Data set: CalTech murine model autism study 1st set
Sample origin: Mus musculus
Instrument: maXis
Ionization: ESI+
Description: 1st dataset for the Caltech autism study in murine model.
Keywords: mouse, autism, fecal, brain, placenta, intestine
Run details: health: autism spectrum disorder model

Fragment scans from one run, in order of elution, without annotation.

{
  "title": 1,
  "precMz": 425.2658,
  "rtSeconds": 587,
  "mzs": [85.0324, 136.9332, 149.0108, 167.0703, 184.0723, 199.0626, 211.0565, 229.0788, 240.0990, 264.2706, 307.0383, 313.2008, 315.9648, 320.1502, 341.1938, 351.1832, 388.1184, 417.3172, 422.7743, 423.2538, 423.7564, 425.2671],
  "intensities": [2, 2, 2, 2, 5, 2, 2, 2, 2, 2, 2, 3, 2, 2, 2, 4, 3, 2, 4, 2, 5, 100]
}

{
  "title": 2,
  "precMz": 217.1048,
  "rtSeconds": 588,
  "mzs": [96.0930, 131.0882, 133.9288, 149.0134, 149.9843, 151.9175, 151.9412, 153.9368, 155.1067, 170.0137, 175.0042, 176.9482, 177.0233, 197.1192, 199.0259, 205.0314, 206.0915, 206.1266, 211.0627, 217.1049],
  "intensities": [11, 9, 8, 8, 11, 9, 10, 11, 4, 14, 13, 8, 9, 9, 9, 9, 12, 10, 9, 100]
}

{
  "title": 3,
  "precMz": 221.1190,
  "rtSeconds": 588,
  "mzs": [80.9473, 93.9626, 105.0701, 117.0689, 120.0908, 131.0006, 134.0098, 158.0122, 160.9680, 169.0199, 177.0191, 177.0634, 177.0832, 188.1211, 198.0177, 221.1205],
  "intensities": [10, 12, 8, 6, 6, 13, 6, 7, 7, 5, 8, 24, 9, 9, 5, 100]
}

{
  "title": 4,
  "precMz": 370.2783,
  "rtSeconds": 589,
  "mzs": [81.0710, 88.0202, 96.0582, 162.9108, 198.1358, 256.0894, 261.9467, 285.1171, 286.9518, 304.9720, 309.1415, 318.9987, 321.2100, 324.2622, 327.9543, 328.1873, 330.2493, 348.8984, 353.1399, 367.2573, 368.1380, 370.2819],
  "intensities": [7, 11, 10, 7, 8, 7, 8, 11, 10, 10, 8, 11, 5, 6, 4, 8, 10, 7, 10, 6, 5, 100]
}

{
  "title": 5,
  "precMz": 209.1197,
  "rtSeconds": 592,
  "mzs": [84.9574, 86.0233, 95.0488, 107.0846, 120.0453, 125.9864, 127.1107, 130.9798, 131.0009, 145.0000, 150.0638, 151.0135, 157.0811, 162.0639, 167.0202, 168.0764, 172.0286, 181.1101, 185.0581, 190.0983, 203.1823, 209.1186],
  "intensities": [6, 4, 6, 4, 6, 4, 6, 5, 16, 8, 8, 5, 4, 4, 5, 5, 5, 11, 5, 4, 4, 100]
}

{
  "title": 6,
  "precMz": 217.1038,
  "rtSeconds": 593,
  "mzs": [79.0575, 81.0677, 95.0804, 100.9889, 104.8897, 123.1180, 129.0779, 131.0015, 135.9154, 140.9804, 140.9977, 149.0161, 153.9349, 167.0212, 173.1262, 175.1487, 177.1639, 193.1854, 197.1187, 197.9462, 206.1230, 217.1038],
  "intensities": [5, 4, 4, 8, 6, 10, 4, 44, 4, 6, 7, 43, 4, 12, 5, 4, 5, 5, 64, 4, 27, 100]
}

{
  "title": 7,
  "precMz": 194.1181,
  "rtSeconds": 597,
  "mzs": [119.9600, 129.0182, 132.9668, 135.0441, 137.9630, 151.1270, 170.9847, 172.0443, 173.0878, 194.1149],
  "intensities": [9, 10, 7, 58, 6, 8, 7, 10, 12, 100]
}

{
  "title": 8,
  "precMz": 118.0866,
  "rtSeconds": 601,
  "mzs": [94.9458, 118.0852],
  "intensities": [4, 100]
}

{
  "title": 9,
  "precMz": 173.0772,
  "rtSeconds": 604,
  "mzs": [104.9928, 130.0605, 131.9270, 132.8880, 145.0710, 162.0270, 167.9541, 173.0801],
  "intensities": [6, 7, 7, 4, 8, 4, 6, 100]
}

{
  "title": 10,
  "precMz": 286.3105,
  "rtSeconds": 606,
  "mzs": [103.9757, 135.1158, 166.1199, 174.9545, 204.8748, 210.8865, 220.8671, 234.9049, 236.1398, 240.8727, 245.8768, 251.9072, 279.9083, 284.3276, 286.3112],
  "intensities": [10, 11, 7, 8, 5, 7, 9, 7, 10, 5, 12, 6, 5, 26, 100]
}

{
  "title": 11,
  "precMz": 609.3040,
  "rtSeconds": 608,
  "mzs": [184.0706, 216.2552, 237.1176, 281.9309, 408.7256, 415.2562, 419.2191, 436.9798, 441.9145, 478.2334, 491.2033, 506.2503, 535.7000, 537.2529, 550.2952, 553.7616, 563.2636, 564.2626, 565.2424, 588.2877, 607.3224, 607.6522],
  "intensities": [28, 19, 18, 20, 19, 17, 16, 17, 16, 35, 21, 16, 17, 53, 25, 24, 100, 29, 46, 18, 19, 18]
}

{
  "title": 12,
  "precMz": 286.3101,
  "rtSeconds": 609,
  "mzs": [123.0722, 197.9049, 202.8885, 220.8743, 220.9026, 231.8586, 231.8957, 233.0278, 240.1712, 243.8615, 245.8454, 246.1127, 261.8976, 262.8812, 276.8816, 286.3122],
  "intensities": [8, 9, 7, 10, 7, 7, 7, 14, 16, 8, 9, 8, 30, 9, 7, 100]
}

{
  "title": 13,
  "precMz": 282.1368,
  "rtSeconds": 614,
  "mzs": [83.0882, 152.0545, 195.0919, 198.0749, 200.0827, 207.0963, 209.1032, 215.1050, 222.1146, 229.1268, 231.1208, 241.1288, 242.1336, 243.1192, 250.1289, 252.1283, 253.1338, 261.8963, 263.1422, 264.1018, 264.1296, 282.1380],
  "intensities": [4, 5, 4, 4, 9, 8, 4, 10, 27, 13, 7, 12, 6, 10, 4, 100, 5, 5, 4, 4, 19, 94]
}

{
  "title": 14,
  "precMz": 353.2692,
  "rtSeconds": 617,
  "mzs": [83.0501, 113.0788, 133.0360, 141.0724, 147.1139, 210.9984, 221.0709, 223.0566, 232.1317, 238.0777, 239.0813, 252.0882, 253.0736, 254.0770, 259.1688, 294.1432, 301.1485, 331.2175, 331.3073, 351.2101, 351.3284, 353.2670],
  "intensities": [3, 7, 3, 3, 3, 4, 4, 3, 3, 3, 16, 3, 4, 3, 3, 3, 3, 4, 6, 42, 4, 100]
}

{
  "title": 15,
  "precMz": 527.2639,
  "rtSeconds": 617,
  "mzs": [95.0836, 131.0856, 186.9914, 231.9405, 259.9865, 283.9494, 341.2989, 360.2511, 374.2118, 399.3120, 402.9978, 405.3014, 408.2010, 429.0209, 485.2339, 490.2000, 505.8351, 510.3284, 524.3002, 525.2512, 525.3852, 527.2631],
  "intensities": [6, 5, 10, 7, 6, 6, 5, 25, 9, 8, 5, 5, 5, 5, 7, 5, 5, 5, 5, 5, 11, 100]
}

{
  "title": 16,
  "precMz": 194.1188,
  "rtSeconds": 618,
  "mzs": [123.0379, 135.0437, 137.1509, 137.9986, 162.9953, 166.1334, 172.9767, 176.0772, 178.0750, 178.9868, 194.1197],
  "intensities": [9, 33, 4, 7, 10, 8, 7, 5, 3, 6, 100]
}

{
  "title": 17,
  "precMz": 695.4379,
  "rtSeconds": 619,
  "mzs": [133.0854, 136.0633, 144.0765, 162.0430, 165.0319, 184.0719, 185.0746, 228.0647, 249.0801, 315.9806, 365.6885, 367.1917, 368.1959, 369.1984, 510.4323, 517.3821, 529.1281, 529.6337, 565.0121, 615.1337, 692.4901, 692.5609],
  "intensities": [5, 4, 4, 4, 4, 28, 10, 4, 4, 4, 7, 100, 10, 9, 5, 4, 5, 4, 4, 4, 7, 4]
}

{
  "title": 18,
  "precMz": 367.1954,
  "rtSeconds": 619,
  "mzs": [95.0881, 148.9596, 153.1291, 161.9916, 192.0762, 213.1094, 249.0685, 251.0783, 261.0207, 282.1265, 283.1973, 290.9752, 306.9339, 307.2572, 335.1570, 345.2803, 349.2949, 362.8075, 364.9070, 365.1360, 365.2246, 367.1923],
  "intensities": [8, 7, 8, 8, 9, 7, 7, 7, 10, 8, 7, 8, 13, 8, 8, 9, 11, 11, 7, 36, 19, 100]
}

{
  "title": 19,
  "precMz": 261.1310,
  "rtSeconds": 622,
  "mzs": [98.9767, 130.9998, 149.0142, 159.0082, 170.0880, 175.9947, 178.0998, 182.1175, 184.8885, 189.0831, 195.0157, 203.8744, 207.1348, 237.8655, 261.1277],
  "intensities": [11, 7, 8, 8, 5, 8, 9, 11, 9, 4, 6, 12, 15, 8, 100]
}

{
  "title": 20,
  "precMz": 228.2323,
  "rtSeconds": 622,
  "mzs": [83.0889, 120.9598, 135.1180, 143.9982, 145.9569, 149.0068, 166.9730, 176.9784, 182.0619, 185.9961, 186.9844, 202.9305, 205.0206, 210.2246, 211.1302, 225.9249, 228.2299],
  "intensities": [9, 11, 8, 11, 9, 10, 7, 10, 8, 10, 6, 9, 6, 8, 12, 7, 100]
}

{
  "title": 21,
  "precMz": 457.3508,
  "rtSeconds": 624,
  "mzs": [85.0299, 141.1576, 164.0519, 184.0529, 184.0770, 184.8634, 223.9547, 231.0240, 237.0265, 258.0333, 283.2709, 287.2380, 412.2705, 413.3177, 425.7003, 426.3173, 426.8245, 432.9324, 438.7589, 442.2786, 455.3796, 457.3501],
  "intensities": [7, 2, 3, 2, 2, 3, 2, 3, 3, 2, 2, 2, 2, 4, 3, 4, 6, 2, 2, 3, 2, 100]
}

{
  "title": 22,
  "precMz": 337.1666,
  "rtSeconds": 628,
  "mzs": [80.9477, 85.1021, 109.0982, 147.1115, 155.0067, 165.0223, 167.0055, 168.0375, 169.0116, 175.0157, 189.0040, 191.0002, 195.0498, 202.8769, 211.0759, 227.0343, 229.0066, 272.8719, 315.9674, 335.1603, 335.2215, 337.1694],
  "intensities": [11, 9, 9, 10, 12, 18, 17, 11, 19, 14, 25, 10, 12, 13, 9, 12, 17, 9, 11, 17, 19, 100]
}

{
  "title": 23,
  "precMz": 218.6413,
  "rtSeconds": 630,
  "mzs": [95.0882, 96.0856, 98.1011, 109.0947, 111.1157, 112.9908, 123.1183, 131.0002, 149.0121, 150.0199, 165.1627, 167.0184, 176.9525, 177.0759, 198.1284, 206.1340, 207.0958, 207.1315, 207.9895, 208.1360, 216.1436, 217.1040],
  "intensities": [6, 4, 5, 4, 6, 6, 8, 23, 22, 5, 4, 6, 4, 9, 21, 8, 8, 57, 3, 8, 5, 100]
}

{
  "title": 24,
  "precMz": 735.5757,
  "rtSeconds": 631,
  "mzs": [184.0726, 185.0686, 379.2820, 380.2865, 554.4226, 732.5562, 732.6019, 735.5810],
  "intensities": [47, 4, 100, 21, 5, 7, 6, 11]
}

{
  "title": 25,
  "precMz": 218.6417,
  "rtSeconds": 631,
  "mzs": [81.0668, 84.0157, 84.0548, 109.0958, 111.1178, 121.0986, 131.0023, 134.9933, 149.0120, 176.9504, 196.9881, 207.1345, 217.1057],
  "intensities": [7, 8, 5, 5, 5, 5, 11, 4, 6, 4, 8, 21, 100]
}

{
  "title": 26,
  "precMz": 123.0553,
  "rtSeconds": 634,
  "mzs": [115.9632, 123.0551],
  "intensities": [2, 100]
}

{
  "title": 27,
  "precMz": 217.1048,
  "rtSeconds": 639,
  "mzs": [123.0806, 132.9297, 133.9299, 154.9810, 156.8826, 172.1089, 174.8941, 174.9541, 217.1046],
  "intensities": [6, 3, 14, 10, 3, 4, 4, 5, 100]
}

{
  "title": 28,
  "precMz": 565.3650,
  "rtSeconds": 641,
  "mzs": [85.1034, 123.1153, 155.1027, 184.0753, 197.0831, 214.1762, 241.1910, 263.2560, 265.2788, 366.1381, 369.2292, 426.8291, 435.2950, 455.0191, 517.7571, 523.5996, 524.3726, 547.3653, 550.3544, 562.7626, 563.2667, 565.3618],
  "intensities": [3, 3, 3, 3, 2, 3, 3, 2, 3, 2, 2, 2, 2, 2, 3, 3, 3, 3, 2, 2, 11, 100]
}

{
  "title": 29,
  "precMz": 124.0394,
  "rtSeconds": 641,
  "mzs": [80.0493, 124.0389],
  "intensities": [7, 100]
}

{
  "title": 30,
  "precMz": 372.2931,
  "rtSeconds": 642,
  "mzs": [76.0207, 95.0831, 97.0118, 109.0906, 111.1202, 159.1172, 191.1486, 268.1806, 268.2598, 268.2994, 269.3073, 283.2449, 302.9456, 326.2916, 327.2900, 328.2055, 353.3452, 354.3595, 355.2864, 356.1368, 370.2697, 372.2931],
  "intensities": [3, 5, 3, 3, 6, 3, 4, 3, 3, 21, 4, 5, 3, 6, 7, 3, 3, 3, 6, 3, 3, 100]
}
